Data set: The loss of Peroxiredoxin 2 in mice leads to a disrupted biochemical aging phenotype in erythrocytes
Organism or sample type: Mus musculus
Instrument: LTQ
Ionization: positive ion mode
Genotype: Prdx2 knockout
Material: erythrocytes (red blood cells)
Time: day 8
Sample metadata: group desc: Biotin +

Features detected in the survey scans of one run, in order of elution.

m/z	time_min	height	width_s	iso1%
729.8	0.65	1.0e4	1	-
550.8	0.65	9.8e3	2	-
301.2	0.65	9.6e3	3	-
591.8	0.65	9.6e3	2	-
804.6	0.65	8.7e3	3	-
595.7	0.65	8.3e3	4	-
303.9	0.65	7.9e3	1	-
441.4	0.65	7.8e3	3	-
502.8	0.65	7.2e3	4	-
540.0	0.65	7.0e3	3	-
203.1	0.65	5.3e4	4	-
198.1	0.65	5.1e4	1	-
399.1	0.65	5.0e4	2	-
128.1	0.65	4.1e4	1	-
156.1	0.65	4.0e4	1	-
219.1	0.65	3.0e4	2	-
155.1	0.65	2.9e4	9	-
166.1	0.65	2.8e4	2	-
161.2	0.65	2.3e4	2	-
144.1	0.65	2.0e4	1	-
289.0	0.65	1.0e4	3	-
315.1	0.65	9.8e3	3	-
302.1	0.65	9.0e3	1	-
402.8	0.65	8.8e3	1	-
523.8	0.65	8.4e3	2	-
405.0	0.65	8.3e3	3	-
291.9	0.65	7.2e3	5	-
317.1	0.65	7.2e3	3	-
164.1	0.66	5.9e4	2	-
121.1	0.66	5.8e4	2	-
143.1	0.66	4.7e4	2	-
238.1	0.66	2.2e4	2	-
215.1	0.66	1.7e4	2	-
391.8	0.66	1.6e4	1	-
254.1	0.66	1.5e4	1	-
142.2	0.66	1.5e4	2	-
273.0	0.66	1.1e4	3	-
347.2	0.66	1.0e4	2	-
241.0	0.66	9.4e3	3	-
262.0	0.66	8.6e3	2	-
216.1	0.67	6.4e4	2	-
292.9	0.67	4.6e4	2	-
307.9	0.67	4.4e4	1	-
126.1	0.67	4.3e4	2	-
383.1	0.67	3.1e4	2	-
323.6	0.67	2.7e4	2	-
427.9	0.67	2.5e4	2	-
263.1	0.67	2.4e4	2	-
224.2	0.67	1.5e4	5	-
321.1	0.67	1.4e4	4	-
336.1	0.67	1.3e4	2	-
232.1	0.67	1.2e4	2	-
370.1	0.67	1.1e4	3	-
292.2	0.67	1.0e4	3	-
313.8	0.67	1.0e4	2	-
524.7	0.67	9.0e3	2	-
414.0	0.67	8.5e3	2	-
335.0	0.67	7.8e3	3	-
443.7	0.67	7.6e3	5	-
330.1	0.67	7.5e3	2	-
228.1	0.67	6.5e4	2	-
383.8	0.67	6.1e4	1	-
309.1	0.67	5.7e4	2	17
276.3	0.67	3.8e4	2	-
184.1	0.67	2.8e4	3	-
221.1	0.67	2.8e4	4	-
312.9	0.67	2.6e4	7	-
412.0	0.67	2.1e4	3	-
391.0	0.67	2.1e4	6	-
212.2	0.67	1.9e4	2	-
130.3	0.67	1.9e4	9	-
411.0	0.67	1.7e4	2	-
302.9	0.67	1.5e4	4	-
233.1	0.67	1.2e4	7	-
483.7	0.67	9.0e3	3	-
99.2	0.68	7.2e4	4	-
117.0	0.68	7.0e4	4	-
471.8	0.68	5.6e4	3	-
220.0	0.68	5.6e4	3	-
284.1	0.68	4.2e4	3	-
267.2	0.68	2.3e4	3	-
251.2	0.68	1.9e4	4	-
291.2	0.68	8.1e3	3	-
338.1	0.69	6.0e4	3	-
201.2	0.69	5.4e4	3	-
355.2	0.69	3.8e4	2	-
193.2	0.69	1.5e4	2	-
360.0	0.69	1.5e4	2	-
336.9	0.69	1.4e4	2	-
247.2	0.69	1.4e4	3	-
248.1	0.70	4.3e4	3	20
114.2	0.70	3.0e4	3	-
200.2	0.70	1.6e4	5	-
187.1	0.71	5.2e4	10	-
113.1	0.71	1.3e4	7	-
252.1	0.71	1.1e4	2	-
307.1	0.71	6.7e3	2	-
345.9	0.71	1.8e4	2	18
257.3	0.71	9.1e3	3	-
300.0	0.71	7.0e3	2	-
159.1	0.72	3.4e4	3	-
138.1	0.73	5.2e4	2	-
471.3	0.73	1.2e4	2	-
472.0	0.73	8.9e3	2	-
324.3	0.74	5.8e4	27	25
373.1	0.74	3.2e4	3	-
454.9	0.74	3.0e4	3	16
323.2	0.74	2.5e4	2	-
272.1	0.74	1.6e4	6	-
372.1	0.74	1.0e4	16	-
454.0	0.75	9.2e3	4	-
379.2	0.75	1.9e4	4	15
162.1	0.76	6.3e4	2	-
310.1	0.76	2.8e4	5	-
509.9	0.76	1.3e4	3	19
303.1	0.76	9.5e3	3	-
394.5	0.77	3.9e4	13	-
370.3	0.77	2.1e4	3	-
244.1	0.77	1.1e4	2	-
299.1	0.77	8.0e3	21	-
190.1	0.78	1.6e4	3	-
369.3	0.78	4.5e4	7	-
344.9	0.78	1.3e4	2	-
252.1	0.79	9.3e3	3	-
461.1	0.79	9.1e3	2	18
419.0	0.79	7.5e3	27	-
144.1	0.80	3.0e4	2	-
268.1	0.80	1.0e4	5	-
684.1	0.80	9.1e3	2	-
346.0	0.82	2.3e4	3	22
274.1	0.82	7.6e3	4	-
246.1	0.83	4.6e4	4	-
222.1	0.83	1.1e4	3	-
175.1	0.83	3.6e4	4	-
431.0	0.83	1.2e4	2	27
362.9	0.83	7.5e3	4	-
269.0	0.84	3.0e4	3	-
291.9	0.84	2.0e4	4	-
308.9	0.84	1.9e4	3	-
300.1	0.84	7.7e3	3	-
292.1	0.85	1.4e4	5	-
314.1	0.85	1.1e4	4	-
293.1	0.86	1.3e4	6	-
315.1	0.86	9.3e3	4	-
264.2	0.87	7.3e3	4	-
336.0	0.88	3.6e4	3	-
330.0	0.89	1.1e4	6	-
578.0	0.89	9.0e3	2	-
306.1	0.89	3.7e4	2	17
278.1	0.89	3.5e4	2	-
411.0	0.89	8.9e3	4	-
248.1	0.92	2.5e4	2	-
276.1	0.93	3.7e4	2	-
249.1	0.93	2.7e4	3	25
329.3	0.94	7.2e3	5	-
227.1	0.96	1.6e4	3	-
487.1	0.96	1.5e4	2	29
277.1	0.96	7.6e3	7	-
146.2	0.97	1.7e4	2	-
162.1	0.99	1.6e4	3	-
224.1	0.99	1.4e4	4	-
411.0	0.99	8.4e3	5	-
240.1	0.99	8.0e3	3	-
219.1	1.00	7.0e4	3	15
484.3	1.00	3.5e4	4	26
256.1	1.00	1.6e4	2	-
274.1	1.00	1.1e4	2	-
234.0	1.01	2.0e4	15	-
130.1	1.03	4.0e4	2	-
437.1	1.04	1.2e4	2	17
409.1	1.05	1.7e4	2	-
428.0	1.07	1.8e4	10	-
526.9	1.07	1.5e4	9	17
186.0	1.08	4.1e4	19	-
535.1	1.08	2.3e4	2	17
447.9	1.08	7.0e3	3	42
563.8	1.09	4.7e4	2	42
275.9	1.09	2.0e4	3	-
596.7	1.09	8.5e3	1	-
355.9	1.09	8.4e3	4	-
451.1	1.09	7.2e3	2	-
230.0	1.09	3.7e4	2	-
192.1	1.09	2.2e4	2	-
356.9	1.09	1.9e4	2	-
158.2	1.09	1.6e4	3	-
481.8	1.09	8.3e3	2	45
122.3	1.09	7.2e3	9	-
208.0	1.10	1.5e4	3	-
283.0	1.10	1.1e4	5	-
261.2	1.10	8.3e3	6	-
386.1	1.10	7.3e3	2	-
490.9	1.10	6.8e3	3	-
279.9	1.11	3.2e4	2	19
247.1	1.11	3.0e4	2	-
221.9	1.11	2.8e4	2	-
221.2	1.11	1.4e4	3	-
229.2	1.11	1.3e4	4	-
399.0	1.11	1.3e4	1	-
268.1	1.11	1.0e4	2	-
235.9	1.11	8.9e3	2	-
